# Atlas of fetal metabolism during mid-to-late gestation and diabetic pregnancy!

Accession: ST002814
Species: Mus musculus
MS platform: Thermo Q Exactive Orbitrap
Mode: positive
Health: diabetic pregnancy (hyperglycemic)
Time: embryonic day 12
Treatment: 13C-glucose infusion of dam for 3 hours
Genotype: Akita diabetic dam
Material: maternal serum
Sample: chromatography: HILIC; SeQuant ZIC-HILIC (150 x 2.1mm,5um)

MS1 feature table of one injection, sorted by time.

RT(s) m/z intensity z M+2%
1364 440.8734 9.7e3 - -
1364 129.0907 8.9e3 - -
1364 240.9175 7.3e3 - -
1364 150.0756 7.1e3 - -
1367 238.1791 4.8e4 - -
1367 117.0698 4.3e4 - -
1367 250.1792 4.0e4 - -
1367 122.0810 4.0e4 - -
1367 224.2000 3.3e4 - -
1367 213.0936 2.6e4 - -
1367 272.2573 2.5e4 - -
1367 200.2003 2.5e4 - -
1367 172.1689 2.1e4 - -
1367 545.9963 2.1e4 - -
1367 288.2520 2.0e4 - -
1367 238.1986 1.7e4 - -
1367 406.2206 1.6e4 - -
1367 714.3251 1.4e4 - -
1367 300.2883 1.3e4 - -
1367 216.1951 1.3e4 - -
1367 174.1483 1.2e4 - -
1367 353.2646 1.2e4 - -
1367 219.0981 1.0e4 - -
1367 352.9188 1.0e4 - -
1367 213.1841 9.6e3 - -
1367 161.0955 9.5e3 - -
1367 432.8847 9.3e3 - -
1367 496.8680 8.4e3 - -
1367 212.1108 8.3e3 - -
1367 278.9019 7.5e3 - -
1367 482.4028 7.0e3 - -
1371 249.1951 6.6e4 - -
1371 212.0118 4.9e4 - -
1371 256.2624 4.6e4 - -
1371 400.8858 2.6e4 - -
1371 338.3401 2.3e4 - -
1371 405.1976 2.3e4 - -
1371 215.0932 2.2e4 - -
1371 220.1687 1.4e4 - -
1371 335.1561 1.2e4 - -
1371 450.0085 9.4e3 - -
1371 177.1268 8.3e3 - -
1371 412.8864 8.0e3 - -
1371 268.1895 6.7e3 - -
1374 212.1270 5.5e4 - -
1374 375.9355 4.0e4 - -
1374 370.9804 2.8e4 - -
1374 313.9818 2.0e4 - -
1374 311.9435 1.9e4 - -
1374 744.6766 1.8e4 - -
1374 212.1078 1.4e4 - -
1374 212.0714 1.3e4 - -
1374 445.1629 1.2e4 - -
1374 275.9768 1.1e4 - -
1374 316.2831 9.6e3 - -
1374 822.8547 9.5e3 - -
1374 299.2567 9.0e3 - -
1374 170.1534 7.5e3 - -
1377 202.1794 3.5e5 1 -
1377 212.1048 3.8e4 - -
1377 744.7242 1.4e4 - -
1377 212.0745 1.2e4 - -
1377 541.0410 1.1e4 - -
1377 240.0469 1.0e4 - -
1377 169.0853 7.5e3 - -
1381 143.0391 1.7e5 1 -
1384 212.0632 4.1e4 - -
1384 280.9824 9.3e3 - -
1387 212.0526 1.4e4 - -
1387 308.0895 8.2e3 - -
1387 294.0239 7.0e3 - -
1390 212.0598 4.9e4 - -
1390 221.0162 1.3e4 - -
1390 175.1183 1.1e4 - -
1390 171.1198 6.9e3 - -
1394 296.2571 4.0e4 1 -
1394 212.1361 1.4e4 - -
1394 246.1954 8.8e3 - -
1394 306.2989 8.7e3 - -
1394 249.1842 6.6e3 - -
1397 228.1950 1.5e5 1 -
1397 212.0147 3.9e4 - -
1397 315.1569 3.1e4 - -
1397 210.1847 2.1e4 - -
1397 433.2398 2.1e4 - -
1397 222.1481 1.7e4 - -
1397 225.1952 1.4e4 - -
1397 382.1989 1.3e4 - -
1397 310.2361 1.2e4 - -
1397 310.1998 9.7e3 - -
1397 433.3544 9.3e3 - -
1397 313.1888 9.2e3 - -
1397 251.1744 9.1e3 - -
1397 234.1843 8.2e3 - -
1397 230.2104 8.2e3 - -
1397 256.2259 8.0e3 - -
1397 236.2001 8.0e3 - -
1397 223.1795 7.7e3 - -
1397 401.8852 6.6e3 - -
1400 237.1952 1.1e5 - -
